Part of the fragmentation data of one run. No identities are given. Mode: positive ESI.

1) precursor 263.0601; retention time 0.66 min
| m/z | rel. int. |
|---|---|
| 100.0099 | 13 |
| 105.0029 | 15 |
| 114.0076 | 100 |
| 126.0073 | 35 |
| 128.0234 | 16 |
| 140.0050 | 68 |
| 149.0104 | 17 |
| 154.0200 | 38 |
| 168.0186 | 18 |
| 177.0109 | 11 |
| 182.0344 | 28 |
| 190.9856 | 20 |
| 208.9969 | 28 |
| 237.0287 | 14 |

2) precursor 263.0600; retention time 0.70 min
| m/z | rel. int. |
|---|---|
| 100.0101 | 27 |
| 105.0026 | 18 |
| 114.0076 | 100 |
| 123.0119 | 16 |
| 126.0075 | 39 |
| 140.0049 | 64 |
| 154.0016 | 20 |
| 154.0192 | 31 |
| 168.0195 | 15 |
| 177.0083 | 16 |
| 182.0346 | 19 |
| 190.9860 | 20 |
| 208.9992 | 32 |
| 237.0297 | 20 |

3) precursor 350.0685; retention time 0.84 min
| m/z | rel. int. |
|---|---|
| 101.0593 | 5 |
| 120.0078 | 7 |
| 129.0547 | 100 |
| 130.0584 | 8 |
| 139.0026 | 6 |
| 143.0103 | 13 |
| 153.0121 | 8 |
| 157.0257 | 19 |
| 157.0490 | 8 |
| 158.9965 | 6 |
| 166.0026 | 7 |
| 189.0056 | 5 |
| 203.0202 | 18 |
| 240.0401 | 6 |

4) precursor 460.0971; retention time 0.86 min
| m/z | rel. int. |
|---|---|
| 157.0495 | 28 |
| 175.0600 | 12 |
| 185.0445 | 6 |
| 203.0211 | 6 |
| 203.0554 | 8 |
| 221.0657 | 14 |
| 238.0921 | 5 |
| 240.0389 | 6 |
| 243.0474 | 100 |
| 244.0508 | 6 |

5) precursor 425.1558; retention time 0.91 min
| m/z | rel. int. |
|---|---|
| 144.0809 | 4 |
| 146.0601 | 22 |
| 159.0919 | 5 |
| 188.0708 | 100 |
| 189.0737 | 14 |
| 205.0968 | 25 |

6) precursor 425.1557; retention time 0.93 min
| m/z | rel. int. |
|---|---|
| 146.0601 | 20 |
| 159.0923 | 5 |
| 188.0709 | 100 |
| 189.0743 | 13 |
| 205.0972 | 23 |

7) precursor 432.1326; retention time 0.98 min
| m/z | rel. int. |
|---|---|
| 107.0496 | 62 |
| 108.0510 | 7 |
| 122.0281 | 16 |
| 127.0398 | 7 |
| 131.0506 | 6 |
| 149.0595 | 26 |
| 151.0397 | 4 |
| 243.0473 | 31 |
| 270.0772 | 10 |
| 271.0596 | 100 |
| 272.0615 | 21 |
| 301.0506 | 8 |

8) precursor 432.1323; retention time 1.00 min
| m/z | rel. int. |
|---|---|
| 107.0490 | 58 |
| 108.0502 | 4 |
| 122.0274 | 14 |
| 127.0401 | 5 |
| 131.0474 | 11 |
| 149.0603 | 38 |
| 151.0377 | 6 |
| 153.0194 | 6 |
| 243.0488 | 23 |
| 270.0797 | 7 |
| 271.0598 | 100 |
| 272.0635 | 18 |
| 301.0557 | 15 |
| 302.0609 | 6 |

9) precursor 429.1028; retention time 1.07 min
| m/z | rel. int. |
|---|---|
| 127.0370 | 11 |
| 131.0473 | 7 |
| 137.0591 | 7 |
| 153.0164 | 13 |
| 189.0336 | 17 |
| 195.0267 | 8 |
| 213.0363 | 10 |
| 221.0472 | 7 |
| 243.0497 | 13 |
| 255.0491 | 9 |
| 271.0575 | 32 |
| 283.0449 | 17 |
| 301.0550 | 100 |
| 302.0583 | 22 |

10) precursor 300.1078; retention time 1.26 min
| m/z | rel. int. |
|---|---|
| 97.0311 | 4 |
| 120.0442 | 100 |
| 121.0478 | 10 |
| 132.0464 | 14 |
| 134.0610 | 11 |
| 136.0561 | 4 |
| 138.0569 | 29 |
| 162.0538 | 11 |
| 198.0534 | 11 |
| 266.1771 | 4 |

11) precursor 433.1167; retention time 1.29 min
| m/z | rel. int. |
|---|---|
| 107.0491 | 30 |
| 122.0288 | 15 |
| 127.0402 | 6 |
| 149.0589 | 29 |
| 162.0561 | 6 |
| 234.0738 | 10 |
| 270.0795 | 6 |
| 271.0600 | 100 |
| 272.0688 | 11 |
| 273.0899 | 6 |
| 301.0534 | 7 |

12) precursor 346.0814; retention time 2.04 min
| m/z | rel. int. |
|---|---|
| 119.0499 | 8 |
| 147.0441 | 100 |
| 148.0481 | 11 |
| 165.0547 | 31 |
| 237.0234 | 6 |
| 257.0343 | 4 |

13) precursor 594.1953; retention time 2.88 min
| m/z | rel. int. |
|---|---|
| 104.0713 | 13 |
| 121.0286 | 20 |
| 127.0381 | 14 |
| 190.0525 | 18 |
| 207.0811 | 52 |
| 208.0609 | 100 |
| 226.0702 | 22 |
| 244.0786 | 25 |
| 271.0613 | 32 |
| 273.0776 | 12 |
| 301.0544 | 22 |
| 311.0703 | 16 |
| 319.1008 | 12 |
| 540.1667 | 17 |

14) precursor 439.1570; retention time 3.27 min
| m/z | rel. int. |
|---|---|
| 91.0545 | 3 |
| 139.0361 | 3 |
| 219.0151 | 3 |
| 271.0609 | 27 |
| 272.0630 | 57 |
| 273.0667 | 54 |
| 274.0689 | 58 |
| 275.0717 | 8 |
| 293.0986 | 5 |
| 327.0730 | 15 |
| 439.1581 | 100 |

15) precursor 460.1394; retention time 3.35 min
| m/z | rel. int. |
|---|---|
| 109.0756 | 7 |
| 143.0273 | 60 |
| 153.0645 | 8 |
| 155.0807 | 25 |
| 156.9964 | 7 |
| 171.0219 | 37 |
| 173.0941 | 7 |
| 199.0718 | 14 |
| 200.0376 | 26 |
| 217.0640 | 100 |
| 218.0665 | 9 |
| 243.0429 | 10 |
| 301.0701 | 13 |
| 357.0754 | 13 |

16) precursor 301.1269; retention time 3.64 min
| m/z | rel. int. |
|---|---|
| 201.0191 | 29 |
| 229.0161 | 36 |
| 231.0296 | 28 |
| 241.0137 | 8 |
| 247.0240 | 39 |
| 257.0088 | 90 |
| 258.0082 | 13 |
| 259.0223 | 17 |
| 271.0612 | 29 |
| 272.0634 | 7 |
| 275.0192 | 83 |
| 276.0229 | 15 |
| 284.9663 | 11 |
| 285.0043 | 100 |

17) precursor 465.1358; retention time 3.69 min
| m/z | rel. int. |
|---|---|
| 317.0837 | 100 |
| 318.0884 | 11 |
| 465.1373 | 41 |

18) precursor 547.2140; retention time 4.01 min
| m/z | rel. int. |
|---|---|
| 271.0598 | 100 |
| 272.0631 | 17 |
| 303.0496 | 6 |
| 350.1320 | 6 |
| 545.2005 | 12 |
| 547.2142 | 58 |

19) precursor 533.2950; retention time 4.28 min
| m/z | rel. int. |
|---|---|
| 269.0441 | 45 |
| 270.0478 | 8 |
| 287.0550 | 100 |
| 288.0592 | 17 |
| 311.0557 | 9 |

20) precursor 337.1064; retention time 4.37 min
| m/z | rel. int. |
|---|---|
| 121.0276 | 66 |
| 133.0642 | 16 |
| 137.0587 | 100 |
| 175.0764 | 37 |
| 187.0738 | 17 |
| 191.0843 | 17 |
| 203.0853 | 21 |
| 219.0829 | 43 |
| 231.0819 | 17 |
| 247.0724 | 16 |
| 248.0844 | 16 |
| 251.1077 | 46 |
| 279.1035 | 16 |
| 291.1030 | 16 |

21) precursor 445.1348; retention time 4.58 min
| m/z | rel. int. |
|---|---|
| 123.0421 | 7 |
| 139.0434 | 4 |
| 151.0737 | 10 |
| 179.0719 | 26 |
| 180.0719 | 4 |
| 197.0815 | 100 |
| 198.0859 | 15 |

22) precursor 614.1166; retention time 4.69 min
| m/z | rel. int. |
|---|---|
| 147.0448 | 80 |
| 287.0568 | 23 |
| 308.0337 | 23 |
| 309.0372 | 43 |
| 331.0835 | 100 |
| 332.0777 | 17 |
| 361.0207 | 25 |
| 373.1808 | 15 |
| 379.0260 | 14 |

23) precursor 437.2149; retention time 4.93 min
| m/z | rel. int. |
|---|---|
| 185.0398 | 5 |
| 272.0651 | 4 |
| 275.1622 | 100 |
| 276.1653 | 13 |
| 437.2139 | 24 |

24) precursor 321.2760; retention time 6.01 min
| m/z | rel. int. |
|---|---|
| 127.0718 | 5 |
| 139.0708 | 8 |
| 209.1510 | 100 |
| 210.1548 | 11 |
| 321.2769 | 12 |

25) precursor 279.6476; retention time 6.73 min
| m/z | rel. int. |
|---|---|
| 86.0955 | 17 |
| 104.1057 | 28 |
| 124.9999 | 62 |
| 130.9996 | 16 |
| 136.9341 | 12 |
| 149.0060 | 12 |
| 166.0613 | 15 |
| 172.9573 | 12 |
| 180.9560 | 20 |
| 181.0268 | 19 |
| 184.0751 | 100 |
| 198.9681 | 15 |
| 216.9787 | 15 |
| 240.0979 | 33 |

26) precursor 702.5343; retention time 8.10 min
| m/z | rel. int. |
|---|---|
| 89.0607 | 9 |
| 133.0892 | 11 |
| 155.0114 | 8 |
| 177.1111 | 13 |
| 183.0419 | 7 |
| 239.2368 | 5 |
| 313.2747 | 15 |
| 337.2745 | 5 |
| 503.3040 | 11 |
| 504.3134 | 5 |
| 575.5020 | 100 |
| 576.5045 | 31 |
| 577.5077 | 7 |
| 702.5375 | 5 |

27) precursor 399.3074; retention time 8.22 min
| m/z | rel. int. |
|---|---|
| 175.0174 | 12 |
| 193.0286 | 5 |
| 231.0784 | 8 |
| 311.2938 | 3 |
| 337.2055 | 12 |
| 338.2054 | 4 |
| 399.3097 | 100 |

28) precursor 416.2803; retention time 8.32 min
| m/z | rel. int. |
|---|---|
| 187.0791 | 10 |
| 209.1337 | 7 |
| 255.1354 | 29 |
| 256.1490 | 5 |
| 273.1500 | 100 |
| 274.1496 | 20 |

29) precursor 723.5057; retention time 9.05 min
| m/z | rel. int. |
|---|---|
| 148.9980 | 24 |
| 184.0732 | 5 |
| 239.2385 | 12 |
| 313.2744 | 19 |
| 551.5041 | 100 |
| 552.5093 | 43 |
| 553.5129 | 7 |
| 575.5052 | 10 |
| 576.5054 | 6 |
| 597.4860 | 18 |
| 598.4877 | 7 |
| 599.5063 | 8 |
| 601.5223 | 14 |
| 602.5206 | 4 |

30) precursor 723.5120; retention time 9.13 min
| m/z | rel. int. |
|---|---|
| 148.9982 | 8 |
| 239.2368 | 12 |
| 313.2744 | 11 |
| 551.5043 | 100 |
| 552.5085 | 40 |
| 553.5112 | 8 |
| 597.4871 | 6 |
| 601.5205 | 7 |

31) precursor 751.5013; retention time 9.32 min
| m/z | rel. int. |
|---|---|
| 148.9966 | 29 |
| 184.0727 | 31 |
| 239.2362 | 8 |
| 265.2531 | 9 |
| 313.2758 | 16 |
| 339.2870 | 9 |
| 576.5073 | 8 |
| 577.5189 | 100 |
| 578.5221 | 48 |
| 579.5200 | 13 |
| 623.5037 | 22 |
| 624.4996 | 7 |
| 749.5103 | 31 |
| 751.4989 | 70 |

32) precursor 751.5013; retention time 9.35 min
| m/z | rel. int. |
|---|---|
| 133.0862 | 6 |
| 148.9971 | 21 |
| 184.0740 | 36 |
| 195.0048 | 8 |
| 265.2516 | 7 |
| 576.5018 | 9 |
| 577.5192 | 100 |
| 578.5234 | 38 |
| 579.5264 | 7 |
| 601.5246 | 10 |
| 602.5222 | 7 |
| 623.5005 | 21 |
| 749.5075 | 29 |
| 751.4996 | 68 |

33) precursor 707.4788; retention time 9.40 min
| m/z | rel. int. |
|---|---|
| 89.0610 | 6 |
| 133.0855 | 2 |
| 144.0764 | 2 |
| 221.1399 | 2 |
| 289.1601 | 2 |
| 333.1883 | 3 |
| 371.2497 | 3 |
| 577.5205 | 3 |
| 578.5067 | 8 |
| 707.4744 | 100 |

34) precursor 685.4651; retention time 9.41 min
| m/z | rel. int. |
|---|---|
| 133.0887 | 3 |
| 289.1679 | 3 |
| 419.2264 | 2 |
| 685.4620 | 100 |

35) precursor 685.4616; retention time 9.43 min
| m/z | rel. int. |
|---|---|
| 89.0622 | 2 |
| 133.0847 | 2 |
| 177.1145 | 3 |
| 333.1883 | 4 |
| 377.2139 | 3 |
| 527.3698 | 4 |
| 543.4352 | 3 |
| 685.4593 | 100 |

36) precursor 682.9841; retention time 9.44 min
| m/z | rel. int. |
|---|---|
| 133.0845 | 87 |
| 155.1825 | 88 |
| 287.2532 | 99 |
| 527.3674 | 100 |

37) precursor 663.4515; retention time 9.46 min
| m/z | rel. int. |
|---|---|
| 133.0864 | 3 |
| 177.1130 | 3 |
| 243.1699 | 3 |
| 289.1592 | 3 |
| 663.4476 | 100 |

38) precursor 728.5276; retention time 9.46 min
| m/z | rel. int. |
|---|---|
| 183.0416 | 9 |
| 184.0733 | 7 |
| 263.2380 | 7 |
| 265.2542 | 7 |
| 337.2775 | 7 |
| 551.5028 | 7 |
| 552.5050 | 24 |
| 553.5090 | 49 |
| 554.5137 | 9 |
| 577.5181 | 8 |
| 599.5020 | 12 |
| 601.5201 | 100 |
| 602.5240 | 35 |
| 603.5336 | 8 |

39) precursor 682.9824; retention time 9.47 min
| m/z | rel. int. |
|---|---|
| 289.1642 | 98 |
| 333.1812 | 42 |
| 527.3674 | 52 |
| 653.3755 | 100 |

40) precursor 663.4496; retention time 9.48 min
| m/z | rel. int. |
|---|---|
| 117.0900 | 2 |
| 133.0878 | 4 |
| 177.1131 | 2 |
| 188.1091 | 2 |
| 243.1791 | 2 |
| 243.2306 | 2 |
| 287.7050 | 2 |
| 333.1880 | 3 |
| 663.4495 | 100 |

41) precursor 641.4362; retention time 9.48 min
| m/z | rel. int. |
|---|---|
| 133.0868 | 4 |
| 155.1788 | 3 |
| 177.1115 | 3 |
| 639.6589 | 7 |
| 641.4348 | 100 |

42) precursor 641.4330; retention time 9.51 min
| m/z | rel. int. |
|---|---|
| 166.0917 | 2 |
| 177.1123 | 2 |
| 289.1635 | 2 |
| 333.1880 | 2 |
| 639.6556 | 3 |
| 641.4341 | 100 |

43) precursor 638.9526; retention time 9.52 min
| m/z | rel. int. |
|---|---|
| 89.0587 | 76 |
| 177.1150 | 72 |
| 243.1752 | 89 |
| 289.1646 | 100 |
| 333.1873 | 82 |

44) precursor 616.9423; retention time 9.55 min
| m/z | rel. int. |
|---|---|
| 289.9445 | 7 |
| 331.9523 | 9 |
| 351.9562 | 5 |
| 352.9433 | 5 |
| 353.9623 | 6 |
| 393.9692 | 14 |
| 413.9777 | 16 |
| 415.9734 | 16 |
| 455.9880 | 21 |
| 457.9857 | 6 |
| 475.9939 | 21 |
| 477.9899 | 38 |
| 540.0045 | 100 |
| 558.0155 | 26 |

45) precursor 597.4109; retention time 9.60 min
| m/z | rel. int. |
|---|---|
| 95.0863 | 2 |
| 289.1644 | 5 |
| 298.3118 | 4 |
| 333.1906 | 2 |
| 375.1940 | 2 |
| 597.4082 | 100 |

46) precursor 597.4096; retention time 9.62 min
| m/z | rel. int. |
|---|---|
| 109.1008 | 6 |
| 135.1158 | 4 |
| 595.4709 | 7 |
| 597.4082 | 100 |

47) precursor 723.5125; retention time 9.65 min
| m/z | rel. int. |
|---|---|
| 148.9979 | 10 |
| 239.2378 | 12 |
| 313.2748 | 12 |
| 551.5046 | 100 |
| 552.5081 | 42 |
| 553.5108 | 8 |
| 597.4869 | 7 |
| 601.5192 | 11 |

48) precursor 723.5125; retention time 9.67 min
| m/z | rel. int. |
|---|---|
| 148.9969 | 10 |
| 239.2373 | 11 |
| 313.2744 | 11 |
| 551.5036 | 100 |
| 552.5078 | 40 |
| 553.5117 | 6 |
| 597.4844 | 7 |
| 601.5204 | 10 |

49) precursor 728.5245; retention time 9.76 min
| m/z | rel. int. |
|---|---|
| 109.1015 | 8 |
| 183.0418 | 7 |
| 184.0742 | 8 |
| 265.2552 | 7 |
| 337.2750 | 11 |
| 339.2892 | 8 |
| 552.5095 | 15 |
| 553.5102 | 32 |
| 554.5135 | 6 |
| 599.5032 | 10 |
| 600.5076 | 7 |
| 601.5200 | 100 |
| 602.5226 | 33 |
| 603.5261 | 9 |

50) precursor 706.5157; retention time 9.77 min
| m/z | rel. int. |
|---|---|
| 99.0809 | 8 |
| 108.0868 | 11 |
| 175.1379 | 6 |
| 183.0448 | 7 |
| 233.1754 | 6 |
| 239.2364 | 6 |
| 313.2741 | 7 |
| 314.2760 | 7 |
| 338.2822 | 6 |
| 339.2858 | 6 |
| 575.5020 | 9 |
| 576.5101 | 18 |
| 577.5078 | 100 |
| 578.5154 | 16 |

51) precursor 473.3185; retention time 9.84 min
| m/z | rel. int. |
|---|---|
| 249.0687 | 28 |
| 305.1319 | 46 |
| 306.1352 | 17 |
| 361.1952 | 100 |
| 362.1967 | 26 |
| 363.1999 | 6 |
| 417.2565 | 21 |
| 418.2532 | 5 |
| 473.3137 | 5 |

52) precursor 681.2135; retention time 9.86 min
| m/z | rel. int. |
|---|---|
| 494.1529 | 12 |
| 496.1530 | 5 |
| 520.1320 | 67 |
| 521.1339 | 24 |
| 522.1317 | 29 |
| 523.1382 | 11 |
| 621.1982 | 7 |
| 622.1996 | 84 |
| 623.2034 | 26 |
| 624.2018 | 31 |
| 625.2009 | 9 |
| 649.1895 | 10 |
| 651.1844 | 7 |
| 681.2150 | 100 |

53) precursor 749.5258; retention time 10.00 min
| m/z | rel. int. |
|---|---|
| 148.9970 | 22 |
| 184.0737 | 12 |
| 195.0031 | 44 |
| 239.2364 | 9 |
| 265.2528 | 7 |
| 313.2735 | 8 |
| 552.5084 | 9 |
| 575.5037 | 14 |
| 577.5194 | 100 |
| 578.5236 | 40 |
| 579.5281 | 11 |
| 601.5239 | 8 |
| 623.4982 | 13 |
| 746.5064 | 7 |

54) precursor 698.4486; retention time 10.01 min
| m/z | rel. int. |
|---|---|
| 95.0853 | 5 |
| 183.0412 | 9 |
| 184.0742 | 13 |
| 239.2386 | 6 |
| 245.2268 | 5 |
| 262.2516 | 10 |
| 263.2383 | 11 |
| 313.2747 | 8 |
| 337.2755 | 6 |
| 575.5039 | 100 |
| 576.5065 | 28 |
| 599.5027 | 18 |
| 600.5099 | 5 |
| 698.4492 | 25 |

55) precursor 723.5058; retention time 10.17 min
| m/z | rel. int. |
|---|---|
| 148.9977 | 23 |
| 184.0743 | 7 |
| 239.2365 | 11 |
| 313.2739 | 9 |
| 551.5044 | 100 |
| 552.5083 | 38 |
| 553.5099 | 6 |
| 575.5045 | 7 |
| 576.5090 | 5 |
| 597.4847 | 15 |
| 598.4886 | 7 |
| 599.5021 | 6 |
| 601.5184 | 30 |
| 602.5212 | 9 |

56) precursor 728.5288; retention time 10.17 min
| m/z | rel. int. |
|---|---|
| 95.0862 | 6 |
| 183.0424 | 10 |
| 184.0735 | 46 |
| 263.2383 | 8 |
| 265.2513 | 7 |
| 337.2725 | 8 |
| 339.2902 | 9 |
| 552.5117 | 8 |
| 553.5127 | 13 |
| 599.5049 | 12 |
| 600.5037 | 6 |
| 601.5192 | 100 |
| 602.5251 | 38 |
| 603.5246 | 11 |

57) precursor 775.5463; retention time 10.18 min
| m/z | rel. int. |
|---|---|
| 184.0731 | 100 |
| 195.0033 | 45 |
| 261.2238 | 8 |
| 335.2585 | 38 |
| 336.2621 | 13 |
| 389.2503 | 8 |
| 447.2930 | 12 |
| 577.5172 | 10 |
| 578.5195 | 15 |
| 601.5179 | 17 |
| 602.5254 | 14 |
| 613.4811 | 11 |
| 772.5153 | 15 |
| 773.5225 | 8 |

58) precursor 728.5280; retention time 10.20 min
| m/z | rel. int. |
|---|---|
| 183.0421 | 6 |
| 184.0738 | 73 |
| 185.0749 | 5 |
| 263.2365 | 9 |
| 265.2508 | 5 |
| 337.2750 | 7 |
| 339.2900 | 7 |
| 553.5134 | 9 |
| 599.5004 | 8 |
| 600.5062 | 7 |
| 601.5192 | 100 |
| 602.5228 | 39 |
| 603.5284 | 10 |
| 728.5210 | 8 |

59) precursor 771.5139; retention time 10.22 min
| m/z | rel. int. |
|---|---|
| 184.0734 | 44 |
| 195.0035 | 100 |
| 551.4991 | 6 |
| 577.5193 | 21 |
| 578.5184 | 10 |
| 599.4976 | 9 |
| 601.5206 | 15 |
| 602.5256 | 6 |
| 771.5149 | 27 |

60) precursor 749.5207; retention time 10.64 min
| m/z | rel. int. |
|---|---|
| 148.9978 | 39 |
| 195.0024 | 28 |
| 239.2373 | 7 |
| 265.2531 | 9 |
| 313.2765 | 10 |
| 575.5015 | 13 |
| 577.5190 | 100 |
| 578.5227 | 43 |
| 579.5242 | 9 |
| 601.5171 | 16 |
| 602.5231 | 7 |
| 623.5018 | 30 |
| 624.5073 | 14 |
| 746.4951 | 7 |

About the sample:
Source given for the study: food metagenome
Acquired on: maXis
Study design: A large collection of diverse food and beverage samples analysed by untargeted LC-MS/MS under the Global FoodOmics protocol. The data are used to build a food chemical inventory and molecular family trees (Qemistree). There is no experimental intervention.
Material: strawberry
Method: dilution 1x
Dataset: GFOP - subsets - Qemistree
Accession: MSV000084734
